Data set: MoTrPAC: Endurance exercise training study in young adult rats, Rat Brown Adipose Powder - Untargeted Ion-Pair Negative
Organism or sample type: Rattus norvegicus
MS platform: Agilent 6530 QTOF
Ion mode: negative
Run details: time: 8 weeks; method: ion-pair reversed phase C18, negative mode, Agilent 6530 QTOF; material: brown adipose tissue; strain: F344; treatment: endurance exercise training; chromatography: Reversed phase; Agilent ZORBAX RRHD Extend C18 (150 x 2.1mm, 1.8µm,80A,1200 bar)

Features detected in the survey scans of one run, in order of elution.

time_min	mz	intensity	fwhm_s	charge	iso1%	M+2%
2.56	680.961	2.4e3	10	1	54	-
2.56	592.938	2.3e3	10	-	-	-
2.58	299.006	1.2e4	16	1	13	-
2.58	381.009	1.1e4	16	1	16	-
2.58	216.854	1.0e4	99	-	-	-
2.58	474.968	7.5e3	15	1	20	45
2.58	463.012	6.6e3	13	-	-	-
2.58	422.998	5.0e3	14	-	-	-
2.58	516.954	4.8e3	15	-	-	-
2.58	498.983	4.4e3	16	-	-	-
2.58	340.995	3.5e3	15	-	-	-
2.58	580.984	3.2e3	14	-	-	-
2.58	562.986	3.1e3	11	-	-	-
2.58	365.919	3.0e3	15	-	-	-
2.58	429.950	3.0e3	17	-	-	-
2.58	394.961	3.0e3	16	-	-	-
2.58	505.001	2.8e3	11	-	-	-
2.58	387.027	2.7e3	11	-	-	-
2.58	452.920	2.6e3	7	-	-	-
2.58	510.934	2.6e3	16	-	-	-
2.58	378.905	2.5e3	8	-	-	-
2.58	314.873	2.5e3	16	-	-	-
2.58	658.935	2.4e3	11	-	-	-
2.60	556.970	6.5e3	14	1	26	48
2.60	480.985	6.3e3	16	-	-	-
2.60	538.999	4.3e3	12	-	-	-
2.60	416.978	3.7e3	16	-	-	-
2.60	305.024	3.1e3	14	-	-	-
2.60	492.948	2.9e3	15	-	-	-
2.60	621.002	2.5e3	11	-	-	-
2.60	610.902	2.4e3	10	-	-	-
2.61	398.982	8.6e3	15	-	-	-
2.61	232.870	5.2e3	15	-	-	-
2.61	574.947	4.2e3	16	-	-	-
2.61	482.981	3.9e3	13	1	36	36
2.61	368.921	2.9e3	12	-	-	-
2.61	616.928	2.7e3	11	-	-	-
2.61	396.875	2.6e3	11	-	-	-
2.61	347.946	2.3e3	13	-	-	-
2.63	236.972	7.6e3	18	-	-	-
2.63	316.979	6.9e3	18	-	-	-
2.63	392.965	6.4e3	17	-	-	-
2.63	550.889	2.4e3	17	-	-	-
2.65	576.939	3.4e3	13	-	-	-
2.65	598.957	3.1e3	15	-	-	-
2.65	494.938	3.0e3	14	-	-	-
2.65	532.922	2.5e3	15	-	-	-
2.66	435.965	2.4e3	16	-	-	-
2.66	334.976	2.4e3	16	-	-	-
2.70	370.919	2.3e3	21	-	-	-
2.71	276.941	2.6e3	24	-	-	-
2.71	358.948	2.4e3	16	-	-	-
2.78	276.943	2.3e3	13	-	-	-
2.83	1079.941	1.1e4	3	1	43	-
2.83	966.001	9.1e3	4	-	-	-
2.83	1035.936	8.3e3	4	-	-	-
2.83	955.971	7.6e3	4	-	-	-
2.83	1155.977	6.4e3	4	-	-	-
2.83	1062.019	5.8e3	3	-	-	-
2.83	1017.972	4.4e3	5	-	-	-
2.96	287.050	3.5e3	9	-	-	-
2.98	129.061	6.4e3	11	-	-	-
2.98	305.023	5.4e3	11	1	15	-
3.01	327.004	2.7e3	10	-	-	-
3.13	314.873	2.3e3	25	-	-	-
3.15	387.118	4.7e3	9	-	-	-
3.20	518.948	2.3e3	13	-	-	-
3.26	394.961	3.7e3	30	-	-	-
3.26	532.923	2.6e3	39	-	-	-
3.26	436.949	2.4e3	35	-	-	-
3.30	434.951	5.1e3	38	-	-	-
3.30	576.938	2.5e3	28	-	-	-
3.30	558.962	2.3e3	28	-	-	-
3.31	334.977	3.1e3	35	-	-	-
3.31	390.859	2.4e3	24	-	-	-
3.31	352.948	2.3e3	45	-	-	-
3.33	340.995	5.0e3	36	-	-	-
3.33	516.955	4.8e3	39	1	38	-
3.33	232.869	4.5e3	39	-	-	-
3.33	416.979	4.4e3	37	-	-	-
3.35	498.982	5.5e3	33	-	-	-
3.35	480.985	5.1e3	38	-	-	-
3.35	368.923	3.2e3	42	-	-	-
3.36	392.965	5.7e3	41	-	-	-
3.36	422.998	4.9e3	38	-	-	-
3.36	410.938	3.6e3	40	-	-	-
3.36	598.956	3.4e3	33	-	-	-
3.36	534.923	3.4e3	33	-	-	-
3.38	474.968	5.4e3	42	1	26	50
3.38	556.971	4.6e3	39	-	-	-
3.38	505.000	3.5e3	24	-	-	-
3.38	412.933	2.8e3	34	-	-	-
3.38	518.953	2.5e3	37	-	-	-
3.39	510.936	2.5e3	37	-	-	-
3.41	440.967	3.3e3	38	-	-	-
3.41	574.950	3.0e3	42	-	-	-
3.41	494.936	2.5e3	35	-	-	-
3.44	159.940	2.4e3	22	-	-	-
3.44	580.985	2.3e3	39	-	-	-
3.48	267.935	5.0e3	29	-	-	-
